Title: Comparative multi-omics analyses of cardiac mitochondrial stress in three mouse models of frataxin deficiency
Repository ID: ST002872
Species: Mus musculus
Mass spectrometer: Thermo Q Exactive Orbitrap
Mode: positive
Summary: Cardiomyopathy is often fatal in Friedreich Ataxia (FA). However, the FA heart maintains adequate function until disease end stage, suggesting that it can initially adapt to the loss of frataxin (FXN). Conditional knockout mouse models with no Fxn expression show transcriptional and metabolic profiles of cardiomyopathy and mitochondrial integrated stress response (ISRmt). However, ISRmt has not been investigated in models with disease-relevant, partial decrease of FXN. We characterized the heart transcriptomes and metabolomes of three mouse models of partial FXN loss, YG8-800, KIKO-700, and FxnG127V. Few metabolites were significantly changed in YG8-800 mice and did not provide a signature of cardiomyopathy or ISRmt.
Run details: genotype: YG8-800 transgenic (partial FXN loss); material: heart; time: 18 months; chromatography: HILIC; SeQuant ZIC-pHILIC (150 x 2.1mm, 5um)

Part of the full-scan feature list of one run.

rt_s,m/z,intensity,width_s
1133,181.108,1.7e5,33
1133,153.066,1.6e5,31
1133,201.098,1.6e5,25
1133,112.039,1.4e5,33
1133,180.088,1.4e5,31
1133,108.056,1.4e5,33
1133,134.071,1.0e5,33
1133,208.119,9.6e4,30
1133,173.056,9.6e4,26
1133,155.056,9.4e4,26
1133,183.077,8.8e4,27
1133,176.093,8.6e4,33
1133,236.114,8.5e4,26
1133,228.098,8.4e4,26
1133,189.098,7.8e4,25
1133,196.072,7.8e4,22
1133,210.087,7.8e4,27
1133,240.109,7.7e4,25
1133,169.058,7.4e4,33
1133,228.109,7.1e4,24
1133,200.067,7.1e4,24
1133,197.067,7.0e4,20
1133,223.119,7.0e4,25
1133,241.093,6.8e4,17
1133,166.072,6.4e4,20
1133,226.093,6.3e4,25
1133,178.072,6.2e4,33
1133,86.071,6.2e4,24
1133,221.064,6.1e4,25
1133,250.093,6.0e4,31
1133,151.050,6.0e4,22
1133,128.034,6.0e4,26
1133,233.064,5.9e4,22
1133,204.088,5.9e4,33
1133,195.049,5.5e4,20
1133,86.024,5.4e4,21
1133,162.066,5.4e4,29
1133,220.069,5.3e4,30
1133,171.037,5.3e4,20
1133,179.053,5.2e4,26
1133,150.077,5.1e4,16
1133,231.108,5.1e4,22
1133,176.103,4.9e4,10
1133,183.124,4.9e4,15
1133,185.053,4.8e4,9
1133,106.050,4.6e4,17
1133,254.124,4.5e4,14
1133,71.060,4.3e4,14
1133,206.067,3.6e4,19
1133,373.321,3.5e4,51
1135,127.050,4.6e5,27
1135,127.086,4.6e5,31
1135,167.093,4.2e5,33
1135,160.072,3.9e5,26
1135,154.097,3.8e5,33
1135,195.088,3.6e5,33
1135,183.088,3.6e5,26
1135,179.093,3.5e5,33
1135,186.087,3.5e5,25
1135,165.077,3.2e5,33
1135,155.081,3.2e5,33
1135,154.061,3.0e5,27
1135,124.050,2.9e5,33
1135,157.072,2.9e5,26
1135,169.072,2.7e5,27
1135,128.045,2.5e5,26
1135,185.103,2.4e5,26
1135,90.055,2.4e5,22
1135,105.066,2.3e5,21
1135,149.082,2.2e5,33
1135,139.061,2.1e5,27
1135,158.056,2.1e5,21
1135,125.082,1.8e5,33
1135,146.056,1.8e5,25
1135,175.071,1.8e5,24
1135,199.082,1.8e5,25
1135,177.077,1.6e5,33
1135,211.083,1.6e5,26
1135,131.045,1.6e5,25
1135,210.098,1.4e5,26
1135,143.093,1.3e5,26
1135,173.103,1.3e5,27
1135,194.053,1.3e5,27
1135,166.061,1.3e5,15
1135,161.056,1.3e5,25
1135,202.082,1.3e5,25
1135,72.044,1.3e5,22
1135,185.092,1.2e5,31
1135,151.061,1.2e5,26
1135,198.098,1.1e5,31
1135,224.114,1.1e5,26
1135,163.071,1.1e5,19
1135,172.108,1.0e5,26
1135,187.071,1.0e5,26
1135,196.083,1.0e5,25
1135,214.082,9.8e4,25
1135,182.103,9.5e4,31
1135,196.108,9.2e4,33
1135,222.098,9.0e4,25
1135,116.034,8.7e4,21
